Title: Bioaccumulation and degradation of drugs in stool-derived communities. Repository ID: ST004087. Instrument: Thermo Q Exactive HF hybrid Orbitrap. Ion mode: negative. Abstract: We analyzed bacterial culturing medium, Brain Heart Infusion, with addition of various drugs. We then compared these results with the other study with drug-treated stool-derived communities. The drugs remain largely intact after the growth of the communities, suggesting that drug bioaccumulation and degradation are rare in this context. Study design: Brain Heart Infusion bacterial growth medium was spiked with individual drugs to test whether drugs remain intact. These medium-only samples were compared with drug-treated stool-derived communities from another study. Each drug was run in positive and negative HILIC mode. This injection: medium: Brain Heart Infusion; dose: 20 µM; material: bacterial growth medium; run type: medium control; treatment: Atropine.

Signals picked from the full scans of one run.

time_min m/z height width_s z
1.94 328.115 1.4e5 4 -
1.94 111.008 1.3e5 4 -
1.94 232.083 1.3e5 12 -
1.95 152.986 1.2e6 4 -
1.95 101.024 8.0e5 8 -
1.95 228.101 6.5e5 5 -
1.95 472.194 6.1e5 4 1
1.95 425.204 4.3e5 4 -
1.95 228.069 2.8e5 3 -
1.95 180.033 1.7e5 3 -
1.95 416.204 1.7e5 5 -
1.95 103.003 1.6e5 7 -
1.95 349.013 1.4e5 4 -
1.95 737.246 1.3e5 4 -
1.96 128.035 1.1e6 15 -
1.96 188.092 7.8e5 7 -
1.96 293.115 5.1e5 3 -
1.96 373.034 4.6e5 5 -
1.96 629.237 4.3e5 3 1
1.96 211.028 4.0e5 18 -
1.96 295.091 2.7e5 6 -
1.96 131.034 2.7e5 12 -
1.96 390.240 2.5e5 4 -
1.96 113.008 2.4e5 3 -
1.96 572.273 2.3e5 2 -
1.96 521.226 2.3e5 2 -
1.96 430.183 1.7e5 5 -
1.96 226.144 1.7e5 2 -
1.96 267.010 1.6e5 7 -
1.96 204.070 1.5e5 4 -
1.96 473.278 1.4e5 4 -
1.96 311.065 1.4e5 3 -
1.96 381.097 1.4e5 2 -
1.96 385.125 1.3e5 5 -
1.96 264.084 1.5e5 4 -
1.96 414.038 1.3e5 5 -
1.97 154.980 4.7e5 4 -
1.97 429.199 4.3e5 3 1
1.97 252.948 2.8e5 7 -
1.97 315.081 2.5e5 3 -
1.97 494.179 2.4e5 4 -
1.97 173.071 2.1e5 2 -
1.97 237.161 1.3e5 2 -
1.98 201.088 1.3e6 5 1
1.98 119.034 7.0e5 5 -
1.98 200.092 6.1e5 9 -
1.98 311.140 3.5e5 3 -
1.98 386.157 3.2e5 5 -
1.98 323.092 3.2e5 4 -
1.98 439.293 3.0e5 5 -
1.98 185.056 2.4e5 7 -
1.98 265.066 1.9e5 7 -
1.98 275.059 1.6e5 6 -
1.98 181.098 1.5e5 3 -
1.98 459.156 1.4e5 6 -
1.98 182.068 1.4e5 3 -
1.98 257.089 1.3e5 2 -
1.99 570.352 5.5e5 3 1
1.99 290.071 4.0e5 3 -
1.99 602.321 1.9e5 5 -
1.99 381.152 1.7e5 3 -
1.99 329.183 1.4e5 2 -
1.99 429.236 1.3e5 2 -
1.99 255.072 1.1e6 4 1
1.99 477.247 7.1e5 3 1
1.99 313.114 5.8e5 6 -
1.99 174.040 3.7e5 14 -
1.99 283.120 3.4e5 2 -
1.99 296.100 2.1e5 3 -
1.99 267.072 1.5e5 4 -
1.99 163.061 1.4e5 6 -
2.00 285.113 3.9e5 2 -
2.00 325.152 2.7e5 3 -
2.00 363.129 2.7e5 3 -
2.00 250.133 2.3e5 3 -
2.00 378.217 2.3e5 4 -
2.00 722.374 2.1e5 3 -
2.00 198.077 2.0e5 3 -
2.00 522.304 1.9e5 3 -
2.00 287.109 1.7e5 2 -
2.00 62.285 1.7e5 3 -
2.00 271.130 1.7e5 6 -
2.00 349.061 1.7e5 2 -
2.00 187.018 1.6e5 5 -
2.00 181.017 1.6e5 5 -
2.00 62.283 1.6e5 3 -
2.00 596.306 1.3e5 2 -
2.00 509.262 1.3e5 3 -
2.01 94.980 1.3e6 3 -
2.01 158.045 1.1e6 4 1
2.01 184.072 8.3e5 3 1
2.01 338.110 7.6e5 3 1
2.01 202.072 5.2e5 20 -
2.01 213.034 3.6e5 5 -
2.01 368.194 3.6e5 3 -
2.01 456.234 3.6e5 3 -
2.01 414.200 3.4e5 2 -
2.01 275.071 2.4e5 4 -
2.01 275.045 2.4e5 3 -
2.01 493.315 2.2e5 4 -
